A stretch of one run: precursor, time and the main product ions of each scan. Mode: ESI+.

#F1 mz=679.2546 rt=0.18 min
• 163.070 | 5
• 164.078 | 5
• 209.025 | 4
• 238.979 | 5
• 239.975 | 5
• 243.106 | 5
• 258.976 | 5
• 336.134 | 5
• 337.103 | 67
• 338.106 | 8
• 339.102 | 10
• 365.134 | 100
• 366.135 | 27
• 367.125 | 5
• 368.128 | 5
• 415.083 | 4
• 426.026 | 4
• 428.989 | 5
• 505.811 | 6
• 531.298 | 5
• 656.535 | 4

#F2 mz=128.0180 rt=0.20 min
• 99.017 | 6
• 99.065 | 7
• 105.029 | 6
• 107.043 | 7
• 107.085 | 7
• 110.008 | 100
• 110.034 | 7
• 110.975 | 25
• 111.010 | 26
• 111.978 | 7
• 112.007 | 15
• 119.020 | 6
• 126.050 | 8
• 126.100 | 8
• 128.018 | 63

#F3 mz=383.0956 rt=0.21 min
• 105.033 | 14
• 110.072 | 3
• 149.059 | 6
• 178.997 | 3
• 198.940 | 5
• 216.952 | 8
• 222.057 | 3
• 233.968 | 4
• 248.160 | 4
• 250.932 | 4
• 268.951 | 3
• 277.982 | 3
• 280.034 | 3
• 295.190 | 4
• 297.235 | 3
• 306.130 | 4
• 311.974 | 3
• 328.008 | 3
• 331.209 | 5
• 333.246 | 4
• 334.251 | 4
• 334.373 | 4
• 351.771 | 3
• 352.420 | 3
• 372.149 | 4
• 374.981 | 4
• 380.887 | 6
• 381.110 | 100

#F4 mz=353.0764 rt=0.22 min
• 137.015 | 5
• 148.008 | 5
• 158.926 | 4
• 168.025 | 4
• 170.991 | 4
• 192.949 | 5
• 205.947 | 6
• 206.050 | 5
• 207.044 | 6
• 218.043 | 4
• 235.061 | 5
• 237.034 | 4
• 241.008 | 7
• 243.056 | 4
• 248.968 | 5
• 262.998 | 5
• 264.074 | 5
• 265.023 | 15
• 266.038 | 5
• 280.697 | 5
• 298.017 | 5
• 309.066 | 5
• 330.053 | 6
• 332.691 | 5
• 344.231 | 4
• 351.006 | 10
• 351.059 | 4
• 353.078 | 100

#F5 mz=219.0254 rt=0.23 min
• 104.106 | 2
• 105.036 | 3
• 110.059 | 2
• 129.100 | 2
• 136.167 | 2
• 140.065 | 2
• 143.016 | 2
• 149.119 | 2
• 158.993 | 3
• 161.038 | 3
• 166.016 | 2
• 170.032 | 3
• 170.960 | 2
• 181.024 | 2
• 184.062 | 2
• 186.052 | 2
• 189.012 | 2
• 191.037 | 14
• 192.016 | 2
• 192.056 | 2
• 194.041 | 2
• 200.043 | 18
• 204.057 | 2
• 207.058 | 2
• 209.047 | 5
• 211.118 | 2
• 217.083 | 2
• 219.026 | 100

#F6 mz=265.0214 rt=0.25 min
• 98.974 | 13
• 104.107 | 5
• 127.037 | 10
• 128.982 | 5
• 129.005 | 5
• 144.981 | 11
• 158.998 | 14
• 159.995 | 6
• 168.038 | 6
• 177.011 | 5
• 183.054 | 6
• 189.003 | 7
• 197.024 | 7
• 203.052 | 100
• 204.052 | 8
• 205.002 | 8
• 205.054 | 7
• 206.924 | 5
• 208.064 | 6
• 223.015 | 8
• 234.068 | 9
• 246.107 | 9
• 248.110 | 9
• 249.046 | 12
• 249.107 | 11
• 263.079 | 7
• 263.144 | 8
• 265.021 | 35

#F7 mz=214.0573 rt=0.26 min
• 110.070 | 11
• 110.971 | 6
• 114.011 | 6
• 124.081 | 6
• 125.987 | 6
• 127.084 | 6
• 141.866 | 6
• 143.995 | 6
• 158.005 | 7
• 159.034 | 7
• 160.028 | 6
• 171.054 | 6
• 174.006 | 6
• 175.024 | 7
• 181.035 | 6
• 183.054 | 10
• 184.051 | 15
• 185.038 | 5
• 186.061 | 6
• 192.052 | 19
• 193.049 | 6
• 195.086 | 6
• 201.064 | 14
• 204.040 | 7
• 205.047 | 5
• 206.039 | 7
• 212.095 | 11
• 214.058 | 100

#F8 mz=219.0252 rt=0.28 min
• 101.043 | 5
• 110.975 | 5
• 118.087 | 4
• 123.009 | 5
• 130.050 | 5
• 131.091 | 5
• 139.087 | 4
• 157.037 | 5
• 158.090 | 6
• 161.043 | 4
• 162.026 | 5
• 166.031 | 5
• 171.072 | 4
• 175.032 | 4
• 182.026 | 5
• 184.988 | 4
• 189.007 | 11
• 189.107 | 4
• 192.055 | 4
• 193.055 | 4
• 199.106 | 4
• 200.041 | 11
• 201.049 | 9
• 202.070 | 5
• 202.094 | 5
• 207.013 | 4
• 215.003 | 4
• 219.025 | 100

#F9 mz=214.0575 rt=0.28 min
• 93.047 | 6
• 110.069 | 6
• 137.043 | 6
• 137.102 | 7
• 143.007 | 7
• 145.052 | 7
• 147.027 | 8
• 149.037 | 6
• 152.031 | 17
• 152.084 | 6
• 153.071 | 6
• 155.031 | 7
• 156.025 | 7
• 156.073 | 6
• 157.017 | 6
• 158.008 | 7
• 181.035 | 7
• 183.046 | 7
• 185.031 | 8
• 188.056 | 7
• 191.034 | 6
• 192.055 | 8
• 193.060 | 6
• 194.144 | 6
• 195.095 | 6
• 199.058 | 6
• 212.034 | 8
• 214.058 | 100

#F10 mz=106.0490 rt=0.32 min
• 88.038 | 5
• 104.106 | 100
• 106.049 | 32

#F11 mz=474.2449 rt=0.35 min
• 110.068 | 9
• 114.073 | 8
• 130.048 | 15
• 132.101 | 100
• 133.098 | 9
• 134.043 | 15
• 134.103 | 10
• 142.938 | 8
• 156.992 | 9
• 160.108 | 9
• 163.057 | 20
• 163.077 | 37
• 164.075 | 8
• 177.004 | 9
• 183.089 | 16
• 186.003 | 10
• 251.144 | 8
• 274.091 | 8
• 282.050 | 9
• 293.071 | 9
• 325.113 | 14
• 343.153 | 14
• 345.090 | 9
• 346.029 | 8
• 348.100 | 10
• 368.075 | 9
• 384.912 | 8
• 403.016 | 8

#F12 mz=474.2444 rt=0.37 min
• 105.033 | 13
• 119.048 | 6
• 130.096 | 6
• 132.100 | 100
• 133.106 | 9
• 163.074 | 59
• 164.078 | 11
• 174.982 | 6
• 182.078 | 7
• 203.056 | 5
• 213.014 | 5
• 214.986 | 6
• 219.991 | 6
• 233.193 | 6
• 249.094 | 5
• 260.970 | 6
• 295.079 | 6
• 308.161 | 6
• 325.118 | 6
• 337.103 | 12
• 343.152 | 7
• 344.958 | 5
• 346.037 | 6
• 365.148 | 6
• 391.155 | 6
• 423.084 | 6
• 462.714 | 6
• 474.238 | 8

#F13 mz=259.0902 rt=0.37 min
• 99.043 | 4
• 103.074 | 4
• 130.049 | 100
• 131.054 | 7
• 131.877 | 3
• 132.054 | 6
• 132.101 | 81
• 133.106 | 6
• 140.057 | 4
• 159.076 | 3
• 169.055 | 3
• 183.132 | 4
• 184.029 | 4
• 197.100 | 4
• 198.072 | 4
• 207.056 | 4
• 210.024 | 4
• 213.084 | 4
• 219.098 | 4
• 225.157 | 4
• 226.074 | 4
• 229.224 | 4
• 239.175 | 4
• 243.164 | 4
• 244.161 | 4
• 246.031 | 4
• 248.087 | 5
• 257.249 | 18

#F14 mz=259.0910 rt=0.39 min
• 84.042 | 6
• 98.982 | 7
• 102.055 | 6
• 113.057 | 7
• 130.049 | 100
• 131.050 | 16
• 132.042 | 6
• 132.101 | 88
• 143.078 | 7
• 149.136 | 7
• 165.041 | 7
• 173.036 | 7
• 190.126 | 7
• 197.016 | 7
• 198.084 | 7
• 202.076 | 7
• 213.121 | 7
• 221.982 | 7
• 227.088 | 12
• 238.076 | 7
• 239.135 | 9
• 241.038 | 7
• 242.155 | 9
• 243.164 | 9
• 243.990 | 7
• 247.127 | 7
• 248.053 | 8
• 257.244 | 27

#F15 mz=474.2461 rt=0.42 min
• 105.033 | 11
• 113.075 | 6
• 124.990 | 6
• 131.052 | 8
• 132.100 | 100
• 133.101 | 12
• 135.040 | 7
• 163.074 | 58
• 164.078 | 11
• 189.034 | 6
• 189.118 | 6
• 197.108 | 6
• 221.056 | 6
• 231.030 | 6
• 235.107 | 6
• 242.994 | 5
• 247.024 | 6
• 272.996 | 5
• 285.033 | 6
• 301.207 | 6
• 337.104 | 6
• 340.027 | 7
• 355.086 | 6
• 364.962 | 8
• 365.159 | 10
• 369.075 | 6
• 430.923 | 6
• 451.734 | 7

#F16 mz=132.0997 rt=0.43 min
• 99.037 | 4
• 113.026 | 3
• 113.056 | 3
• 114.949 | 3
• 115.049 | 4
• 122.032 | 3
• 130.048 | 18
• 130.160 | 3
• 132.102 | 100

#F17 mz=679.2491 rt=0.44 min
• 138.053 | 7
• 144.062 | 6
• 163.076 | 4
• 229.025 | 5
• 244.101 | 5
• 286.122 | 5
• 292.969 | 6
• 320.052 | 5
• 326.020 | 6
• 337.102 | 39
• 338.111 | 4
• 344.024 | 5
• 344.168 | 5
• 358.074 | 5
• 364.024 | 7
• 364.692 | 8
• 365.134 | 100
• 366.139 | 26
• 367.049 | 5
• 367.145 | 12
• 379.092 | 6
• 399.114 | 5
• 409.689 | 5
• 518.118 | 6
• 563.162 | 5
• 656.265 | 5

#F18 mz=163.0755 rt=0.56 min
• 75.055 | 3
• 91.055 | 7
• 99.080 | 3
• 100.033 | 4
• 102.931 | 3
• 103.037 | 3
• 103.053 | 20
• 105.033 | 19
• 105.068 | 3
• 105.090 | 3
• 106.033 | 3
• 116.970 | 3
• 118.963 | 3
• 119.945 | 4
• 120.079 | 100
• 131.045 | 5
• 139.982 | 4
• 141.038 | 4
• 147.118 | 3
• 149.059 | 11
• 149.977 | 3
• 151.068 | 4
• 152.059 | 4
• 161.018 | 3
• 163.074 | 45

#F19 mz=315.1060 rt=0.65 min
• 105.033 | 42
• 107.085 | 5
• 111.079 | 5
• 129.104 | 4
• 131.084 | 5
• 149.060 | 100
• 150.062 | 14
• 187.130 | 5
• 199.025 | 4
• 229.073 | 4
• 229.164 | 6
• 250.058 | 6
• 270.089 | 5
• 279.137 | 4
• 281.214 | 5
• 292.071 | 4
• 294.912 | 4
• 296.070 | 5
• 302.063 | 4

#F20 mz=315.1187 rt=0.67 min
• 105.032 | 22
• 106.054 | 5
• 138.977 | 5
• 142.010 | 5
• 148.910 | 4
• 149.058 | 100
• 150.063 | 14
• 155.031 | 3
• 185.096 | 4
• 185.126 | 4
• 189.031 | 4
• 194.094 | 5
• 197.077 | 5
• 211.002 | 4
• 236.267 | 4
• 275.198 | 4
• 282.986 | 4
• 306.113 | 6
• 313.158 | 5
• 315.121 | 4

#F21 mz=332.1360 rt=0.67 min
• 105.033 | 20
• 106.035 | 3
• 116.070 | 4
• 116.962 | 3
• 126.088 | 3
• 137.018 | 6
• 137.059 | 8
• 146.875 | 3
• 149.058 | 100
• 150.063 | 10
• 151.068 | 3
• 155.033 | 5
• 185.121 | 3
• 194.945 | 3
• 200.098 | 4
• 209.077 | 3
• 217.025 | 3
• 223.936 | 3
• 272.261 | 4
• 277.084 | 3
• 279.014 | 3
• 292.881 | 3
• 294.022 | 3
• 295.195 | 4
• 315.124 | 4
• 316.171 | 3
• 321.057 | 4
• 326.160 | 3

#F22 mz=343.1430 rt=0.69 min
• 105.032 | 35
• 106.037 | 5
• 123.042 | 3
• 128.998 | 3
• 134.106 | 4
• 145.052 | 3
• 148.971 | 4
• 163.075 | 100
• 164.079 | 10
• 182.082 | 3
• 197.080 | 6
• 199.106 | 4
• 207.073 | 3
• 233.023 | 3
• 303.080 | 3
• 310.077 | 3
• 313.060 | 3
• 320.041 | 3
• 322.855 | 3
• 324.167 | 4
• 327.120 | 3
• 340.728 | 5
• 341.079 | 3
• 341.198 | 4
• 343.147 | 3

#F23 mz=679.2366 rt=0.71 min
• 163.080 | 4
• 210.988 | 4
• 281.057 | 4
• 337.104 | 52
• 338.105 | 11
• 362.857 | 4
• 365.134 | 100
• 366.140 | 46
• 381.993 | 4
• 402.023 | 4
• 457.118 | 4
• 513.032 | 4
• 529.101 | 4
• 554.037 | 4
• 619.152 | 4
• 655.996 | 4
• 660.255 | 4
• 676.734 | 5

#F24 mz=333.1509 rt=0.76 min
• 105.032 | 29
• 106.040 | 4
• 130.975 | 5
• 137.061 | 5
• 149.060 | 100
• 150.064 | 25
• 155.033 | 22
• 156.037 | 5
• 157.079 | 5
• 181.085 | 4
• 183.030 | 5
• 183.060 | 6
• 202.082 | 4
• 209.063 | 6
• 217.040 | 5
• 233.971 | 5
• 237.065 | 5
• 242.047 | 5
• 245.016 | 4
• 247.061 | 6
• 253.060 | 5
• 255.101 | 4
• 274.038 | 5
• 305.087 | 4
• 315.103 | 5
• 315.126 | 8
• 317.126 | 4
• 333.148 | 5

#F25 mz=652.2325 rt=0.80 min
• 105.031 | 5
• 210.993 | 5
• 224.135 | 5
• 236.126 | 6
• 252.064 | 5
• 253.148 | 7
• 269.042 | 6
• 294.983 | 5
• 295.021 | 5
• 315.975 | 6
• 333.117 | 6
• 336.961 | 4
• 337.103 | 100
• 338.107 | 32
• 339.066 | 9
• 339.110 | 12
• 339.199 | 8
• 347.028 | 5
• 353.824 | 6
• 365.144 | 8
• 366.141 | 4
• 369.912 | 5
• 413.133 | 5
• 417.102 | 5
• 555.123 | 5

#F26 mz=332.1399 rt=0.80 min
• 90.054 | 4
• 96.998 | 4
• 105.033 | 36
• 137.032 | 4
• 147.111 | 4
• 149.059 | 100
• 150.062 | 10
• 151.038 | 5
• 151.063 | 4
• 155.034 | 6
• 157.134 | 4
• 171.041 | 4
• 171.074 | 5
• 173.017 | 4
• 180.091 | 4
• 188.023 | 6
• 193.018 | 6
• 216.060 | 5
• 253.132 | 6
• 257.028 | 4
• 286.115 | 4
• 315.082 | 4
• 315.145 | 5
• 330.204 | 4

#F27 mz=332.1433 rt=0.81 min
• 98.025 | 2
• 105.033 | 12
• 106.036 | 5
• 137.018 | 3
• 137.056 | 5
• 138.865 | 2
• 145.996 | 3
• 149.059 | 100
• 150.062 | 24
• 151.094 | 3
• 155.034 | 9
• 157.085 | 3
• 188.062 | 3
• 211.051 | 3
• 211.143 | 3
• 211.201 | 3
• 217.987 | 3
• 219.048 | 2
• 221.115 | 3
• 244.036 | 2
• 276.076 | 3
• 282.074 | 3
• 288.953 | 3
• 289.099 | 3
• 297.210 | 3
• 307.017 | 3
• 311.071 | 3
• 315.078 | 3

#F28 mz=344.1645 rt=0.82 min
• 94.046 | 7
• 105.033 | 72
• 106.037 | 13
• 107.082 | 5
• 157.079 | 5
• 162.999 | 5
• 163.074 | 100
• 164.075 | 21
• 165.080 | 7
• 182.052 | 6
• 200.010 | 7
• 210.990 | 7
• 211.096 | 6
• 237.089 | 5
• 273.058 | 6
• 298.988 | 5
• 303.104 | 6
• 305.010 | 6
• 342.149 | 6

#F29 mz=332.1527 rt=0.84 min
• 105.033 | 19
• 106.037 | 4
• 115.013 | 6
• 124.089 | 6
• 137.027 | 4
• 145.051 | 5
• 149.058 | 100
• 150.061 | 15
• 151.060 | 7
• 155.035 | 3
• 158.087 | 5
• 171.056 | 4
• 176.009 | 4
• 177.105 | 5
• 181.123 | 4
• 197.052 | 5
• 198.136 | 5
• 204.051 | 5
• 226.957 | 4
• 256.013 | 4
• 273.114 | 5
• 291.046 | 4
• 304.001 | 6
• 312.936 | 5
• 313.270 | 4

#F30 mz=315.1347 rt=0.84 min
• 91.047 | 6
• 104.982 | 7
• 105.033 | 56
• 106.037 | 6
• 109.029 | 8
• 123.112 | 6
• 137.027 | 6
• 139.080 | 6
• 140.967 | 6
• 149.003 | 7
• 149.059 | 100
• 150.060 | 37
• 151.038 | 6
• 151.069 | 6
• 153.029 | 6
• 171.009 | 7
• 181.085 | 6
• 203.072 | 7
• 208.064 | 6
• 209.048 | 7
• 221.074 | 6
• 227.172 | 8
• 230.052 | 8
• 233.084 | 8
• 261.224 | 7
• 272.155 | 9
• 284.091 | 6
• 312.261 | 6

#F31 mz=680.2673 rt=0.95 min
• 183.940 | 5
• 239.123 | 4
• 295.178 | 4
• 297.955 | 4
• 303.890 | 4
• 336.973 | 4
• 337.104 | 50
• 338.106 | 16
• 339.100 | 4
• 365.134 | 100
• 366.139 | 32
• 367.142 | 8
• 380.991 | 5
• 480.053 | 5
• 492.971 | 5
• 505.002 | 4
• 524.924 | 5
• 562.629 | 6
• 574.938 | 5
• 617.426 | 4

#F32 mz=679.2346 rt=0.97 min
• 105.029 | 6
• 149.055 | 7
• 164.080 | 5
• 263.081 | 5
• 287.924 | 6
• 289.008 | 6
• 293.933 | 6
• 337.102 | 60
• 338.105 | 15
• 339.107 | 5
• 340.120 | 5
• 343.160 | 5
• 355.202 | 6
• 365.136 | 100
• 366.138 | 27
• 367.145 | 5
• 381.394 | 6
• 413.068 | 6
• 474.147 | 6
• 493.121 | 7
• 539.329 | 6

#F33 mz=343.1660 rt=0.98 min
• 105.032 | 24
• 106.037 | 5
• 134.046 | 4
• 157.104 | 4
• 163.075 | 100
• 163.126 | 4
• 164.078 | 14
• 165.082 | 4
• 176.096 | 4
• 183.116 | 4
• 209.083 | 3
• 241.055 | 3
• 243.999 | 3
• 250.092 | 5
• 272.933 | 4
• 328.177 | 3
• 341.036 | 3
• 341.117 | 3

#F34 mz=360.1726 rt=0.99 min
• 91.055 | 4
• 105.033 | 33
• 106.033 | 7
• 107.041 | 3
• 113.009 | 4
• 137.055 | 3
• 162.872 | 4
• 163.075 | 100
• 164.077 | 14
• 165.077 | 4
• 166.980 | 3
• 178.059 | 3
• 197.080 | 3
• 226.032 | 4
• 255.158 | 4
• 259.064 | 3
• 301.103 | 4
• 331.090 | 5

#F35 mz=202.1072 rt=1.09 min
• 91.055 | 6
• 104.956 | 7
• 107.083 | 8
• 115.053 | 23
• 116.063 | 6
• 117.057 | 21
• 118.066 | 17
• 130.067 | 6
• 132.081 | 11
• 137.097 | 8
• 141.083 | 7
• 142.066 | 17
• 143.054 | 7
• 143.070 | 12
• 144.080 | 8
• 145.821 | 7
• 146.059 | 23
• 155.055 | 6
• 158.082 | 7
• 163.017 | 6
• 167.047 | 6
• 167.070 | 8
• 169.081 | 6
• 170.063 | 10
• 177.163 | 7
• 177.979 | 6
• 188.069 | 100
• 192.058 | 6

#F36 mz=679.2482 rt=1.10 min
• 105.029 | 5
• 167.068 | 5
• 183.006 | 5
• 188.078 | 4
• 337.104 | 55
• 338.105 | 18
• 339.112 | 5
• 365.136 | 100
• 366.139 | 21
• 366.928 | 6
• 367.135 | 5
• 457.066 | 5
• 479.056 | 5
• 574.205 | 6
• 621.019 | 4

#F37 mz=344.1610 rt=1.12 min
• 105.032 | 48
• 106.036 | 15
• 127.113 | 6
• 128.967 | 5
• 149.051 | 9
• 149.102 | 5
• 157.082 | 5
• 163.074 | 100
• 164.042 | 7
• 164.079 | 21
• 172.986 | 5
• 176.075 | 5
• 187.024 | 5
• 200.919 | 5
• 205.044 | 6
• 207.136 | 7
• 209.086 | 6
• 211.092 | 7
• 247.083 | 5
• 248.250 | 5
• 250.067 | 6
• 257.016 | 5
• 273.213 | 7
• 281.026 | 6
• 283.137 | 5
• 291.979 | 5
• 310.199 | 6

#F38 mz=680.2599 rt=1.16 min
• 105.031 | 4
• 205.099 | 4
• 242.059 | 4
• 261.105 | 5
• 337.103 | 45
• 338.106 | 13
• 339.107 | 9
• 355.228 | 4
• 363.209 | 4
• 365.136 | 100
• 366.136 | 27
• 367.139 | 4
• 370.118 | 3
• 371.137 | 4
• 411.083 | 4
• 473.031 | 4
• 510.688 | 5
• 565.576 | 4
• 583.104 | 4
• 587.062 | 5

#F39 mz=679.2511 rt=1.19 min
• 105.029 | 5
• 163.070 | 6
• 172.923 | 5
• 231.929 | 5
• 337.106 | 55
• 338.107 | 13
• 338.153 | 5
• 339.098 | 5
• 358.985 | 5
• 365.135 | 100
• 366.136 | 31
• 367.138 | 9
• 380.141 | 5
• 413.169 | 5
• 425.148 | 5
• 437.943 | 6
• 581.074 | 5
• 640.873 | 5

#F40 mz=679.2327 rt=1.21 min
• 144.079 | 4
• 284.014 | 5
• 320.740 | 4
• 335.180 | 4
• 337.102 | 55
• 338.107 | 8
• 339.115 | 4
• 339.929 | 4
• 344.777 | 5
• 355.221 | 4
• 359.012 | 5
• 365.134 | 100
• 366.141 | 22
• 366.178 | 4
• 367.143 | 10
• 369.117 | 4
• 369.171 | 4
• 381.931 | 5
• 408.093 | 5
• 410.990 | 5
• 475.143 | 4
• 479.087 | 4
• 504.145 | 4
• 507.046 | 5
• 551.284 | 4
• 560.947 | 4
• 575.925 | 4
• 607.664 | 5

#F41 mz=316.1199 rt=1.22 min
• 105.033 | 19
• 117.002 | 4
• 149.059 | 100
• 150.064 | 18
• 151.070 | 5
• 157.079 | 5
• 177.097 | 5
• 183.098 | 4
• 190.027 | 4
• 196.969 | 5
• 198.952 | 4
• 213.058 | 4
• 223.071 | 5
• 228.049 | 4
• 231.118 | 4
• 235.000 | 4
• 238.042 | 4
• 247.090 | 4
• 250.020 | 4
• 259.089 | 8
• 262.109 | 4
• 269.006 | 4
• 291.090 | 4

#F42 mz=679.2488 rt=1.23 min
• 188.070 | 4
• 205.098 | 6
• 229.965 | 5
• 233.129 | 6
• 288.967 | 5
• 314.007 | 4
• 320.067 | 4
• 320.192 | 5
• 326.193 | 5
• 336.692 | 5
• 337.104 | 65
• 337.663 | 5
• 338.107 | 8
• 350.050 | 6
• 363.982 | 4
• 365.135 | 100
• 366.138 | 29
• 367.138 | 3
• 369.131 | 4
• 370.142 | 4
• 376.360 | 4
• 478.091 | 4
• 561.979 | 4
• 570.841 | 5
• 583.071 | 4

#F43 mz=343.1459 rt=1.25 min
• 105.034 | 28
• 106.036 | 3
• 131.982 | 3
• 135.040 | 4
• 162.900 | 4
• 163.074 | 100
• 164.079 | 13
• 183.100 | 7
• 184.100 | 5
• 209.080 | 3
• 247.959 | 4
• 249.037 | 4
• 291.199 | 3
• 341.138 | 4
• 341.345 | 4

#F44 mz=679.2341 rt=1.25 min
• 118.085 | 6
• 143.002 | 6
• 192.085 | 5
• 206.024 | 5
• 239.022 | 6
• 247.083 | 5
• 283.060 | 6
• 306.005 | 6
• 336.725 | 5
• 337.105 | 67
• 338.109 | 26
• 339.114 | 6
• 363.141 | 5
• 363.997 | 5
• 365.135 | 100
• 366.138 | 32
• 366.277 | 5
• 367.143 | 14
• 372.950 | 6
• 396.806 | 5
• 413.097 | 5
• 444.080 | 5
• 463.459 | 6
• 469.203 | 6
• 502.477 | 6
• 503.177 | 6
• 516.577 | 6
• 608.537 | 6

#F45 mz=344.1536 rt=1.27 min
• 105.033 | 27
• 106.037 | 11
• 163.075 | 100
• 164.078 | 9
• 165.082 | 4
• 169.060 | 5
• 177.018 | 5
• 183.096 | 25
• 193.084 | 5
• 225.059 | 6
• 225.107 | 6
• 245.056 | 5
• 259.034 | 5
• 263.059 | 6
• 297.087 | 5
• 310.213 | 5

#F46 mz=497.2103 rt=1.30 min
• 143.109 | 6
• 144.067 | 7
• 167.064 | 7
• 183.095 | 6
• 199.946 | 8
• 206.970 | 6
• 232.953 | 5
• 247.984 | 5
• 266.147 | 5
• 307.077 | 5
• 307.101 | 6
• 337.103 | 100
• 338.108 | 28
• 338.182 | 8
• 339.111 | 10
• 344.005 | 6
• 365.133 | 21
• 366.143 | 8
• 390.055 | 8
• 481.308 | 6

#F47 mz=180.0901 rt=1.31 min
• 97.971 | 26
• 107.080 | 25
• 113.960 | 25
• 118.041 | 25
• 125.095 | 30
• 141.958 | 29
• 143.105 | 100
• 144.060 | 29
• 144.108 | 22
• 159.970 | 29
• 171.083 | 24
• 180.091 | 93

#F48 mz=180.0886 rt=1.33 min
• 93.058 | 34
• 96.968 | 28
• 99.005 | 34
• 107.084 | 39
• 110.036 | 36
• 111.056 | 30
• 125.094 | 30
• 127.048 | 36
• 128.047 | 42
• 129.007 | 30
• 134.056 | 34
• 141.083 | 39
• 141.957 | 33
• 143.106 | 67
• 155.072 | 31
• 159.023 | 43
• 159.974 | 51
• 159.998 | 31
• 162.003 | 30
• 163.126 | 33
• 166.098 | 31
• 171.085 | 100
• 171.199 | 39
• 173.049 | 31
• 180.089 | 67

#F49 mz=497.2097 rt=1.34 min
• 167.067 | 5
• 183.100 | 8
• 224.022 | 6
• 260.900 | 7
• 261.118 | 9
• 263.088 | 7
• 268.954 | 7
• 299.071 | 8
• 336.787 | 8
• 337.103 | 100
• 338.106 | 24
• 339.115 | 13
• 340.115 | 6
• 340.328 | 7
• 347.065 | 6
• 365.138 | 12
• 366.124 | 7
• 370.053 | 6
• 390.216 | 6
• 422.095 | 8
• 477.938 | 6
• 481.116 | 6

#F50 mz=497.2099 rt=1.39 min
• 175.977 | 5
• 183.122 | 5
• 199.070 | 4
• 251.119 | 4
• 321.163 | 5
• 335.180 | 4
• 337.104 | 100
• 337.166 | 5
• 338.106 | 24
• 339.117 | 9
• 355.202 | 4
• 365.141 | 11
• 379.049 | 4
• 383.097 | 4
• 405.107 | 6

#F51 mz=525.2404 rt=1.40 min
• 151.034 | 5
• 191.117 | 5
• 211.094 | 7
• 313.074 | 7
• 329.010 | 5
• 337.104 | 13
• 338.113 | 6
• 353.073 | 6
• 363.095 | 7
• 365.134 | 100
• 366.140 | 32
• 367.150 | 6
• 387.045 | 5
• 420.219 | 6
• 480.977 | 7
• 488.326 | 6
• 500.980 | 7
• 508.166 | 5

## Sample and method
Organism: Homo sapiens
MS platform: maXis
Material: skin swab
Project: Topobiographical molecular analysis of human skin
